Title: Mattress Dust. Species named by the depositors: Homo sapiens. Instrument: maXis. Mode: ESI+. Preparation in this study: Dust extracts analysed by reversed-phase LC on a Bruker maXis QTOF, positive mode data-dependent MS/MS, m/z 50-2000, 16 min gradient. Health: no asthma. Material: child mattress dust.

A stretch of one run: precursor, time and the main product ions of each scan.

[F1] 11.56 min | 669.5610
large, over 50%: 669.5627. medium, 10 to 50%: 283.2621 311.2917. small, up to 10%: 133.0853 312.2970 529.4066 666.6375 667.5501.

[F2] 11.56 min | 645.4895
large, over 50%: 645.4911. small, up to 10%: 643.4712.

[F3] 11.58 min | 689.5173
large, over 50%: 689.5165. small, up to 10%: 687.4987.

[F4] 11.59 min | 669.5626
large, over 50%: 669.5621. medium, 10 to 50%: 311.2947. small, up to 10%: 177.1084 283.2603 284.2665 312.2986 667.5440.

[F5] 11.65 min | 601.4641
large, over 50%: 601.4642. medium, 10 to 50%: 599.4478.

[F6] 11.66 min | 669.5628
large, over 50%: 669.5624. medium, 10 to 50%: 311.2921. small, up to 10%: 227.1275 283.2616 312.2952 467.3657 483.3687 666.6302 667.5457.

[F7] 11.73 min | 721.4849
large, over 50%: 721.4842. medium, 10 to 50%: 211.0931 437.2167 533.3801. small, up to 10%: 227.1227 311.2961 511.4052 534.3813 719.3961 719.5115.

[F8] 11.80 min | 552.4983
large, over 50%: 280.2634 550.6282. medium, 10 to 50%: 262.2529 263.2364 268.2614 281.2663 298.2740. small, up to 10%: 109.0662 112.0728 238.2513 252.2673 264.2412 266.2475 299.2776 314.2670 534.4836 535.4932.

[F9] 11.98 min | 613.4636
large, over 50%: 613.4650. small, up to 10%: 612.6096.

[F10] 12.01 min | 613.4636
large, over 50%: 613.4648. small, up to 10%: 612.6081.

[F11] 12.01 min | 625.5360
large, over 50%: 625.5358. medium, 10 to 50%: 623.5229. small, up to 10%: 283.2574.

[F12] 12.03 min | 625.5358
large, over 50%: 625.5366. medium, 10 to 50%: 623.5188. small, up to 10%: 623.4675.

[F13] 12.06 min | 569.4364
large, over 50%: 569.4374. medium, 10 to 50%: 567.6292. small, up to 10%: 383.3329 566.6192.

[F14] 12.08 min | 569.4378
large, over 50%: 569.4376. small, up to 10%: 264.2672 265.2704 566.6153 567.6241.

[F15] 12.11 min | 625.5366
large, over 50%: 625.5375. small, up to 10%: 623.5193.

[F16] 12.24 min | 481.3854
large, over 50%: 481.3845. medium, 10 to 50%: 480.5473. small, up to 10%: 481.5500.

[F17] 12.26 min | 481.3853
large, over 50%: 481.3850. small, up to 10%: 256.2990.

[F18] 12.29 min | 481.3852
large, over 50%: 481.3851. medium, 10 to 50%: 480.5533 481.5501.

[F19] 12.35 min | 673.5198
large, over 50%: 673.5209. small, up to 10%: 670.4923 671.4966.

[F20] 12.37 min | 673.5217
large, over 50%: 673.5206. small, up to 10%: 671.4975.

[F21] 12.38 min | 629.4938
large, over 50%: 629.4946. small, up to 10%: 627.4810.

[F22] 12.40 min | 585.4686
large, over 50%: 585.4691. small, up to 10%: 582.5103 583.4527.

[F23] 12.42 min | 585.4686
large, over 50%: 585.4686. medium, 10 to 50%: 583.4463. small, up to 10%: 582.5162 583.5166.

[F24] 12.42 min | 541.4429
large, over 50%: 541.4426. medium, 10 to 50%: 539.4272. small, up to 10%: 538.5886 539.5975.

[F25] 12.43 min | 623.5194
large, over 50%: 623.5209. small, up to 10%: 621.4229.

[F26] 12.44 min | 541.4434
large, over 50%: 541.4436. medium, 10 to 50%: 539.4280. small, up to 10%: 539.5913.

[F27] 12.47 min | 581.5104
large, over 50%: 581.5103. medium, 10 to 50%: 579.4957. small, up to 10%: 415.2562.

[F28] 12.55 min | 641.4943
large, over 50%: 641.4940. medium, 10 to 50%: 283.2614 309.2753. small, up to 10%: 284.2684 638.5365.

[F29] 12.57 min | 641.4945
large, over 50%: 641.4952. small, up to 10%: 283.2597 309.2767 638.5383.

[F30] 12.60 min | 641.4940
large, over 50%: 641.4948. medium, 10 to 50%: 283.2628 309.2773. small, up to 10%: 638.5387 639.5424.

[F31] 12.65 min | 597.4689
large, over 50%: 597.4687. small, up to 10%: 199.1662 200.1687.

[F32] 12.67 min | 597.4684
large, over 50%: 597.4680. small, up to 10%: 594.5114.

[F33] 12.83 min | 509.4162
large, over 50%: 509.4163. small, up to 10%: 142.9387 264.2641.

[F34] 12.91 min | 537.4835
large, over 50%: 537.4839. small, up to 10%: 282.2797 300.2891.

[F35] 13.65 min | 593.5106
large, over 50%: 593.5111. small, up to 10%: 591.5837.
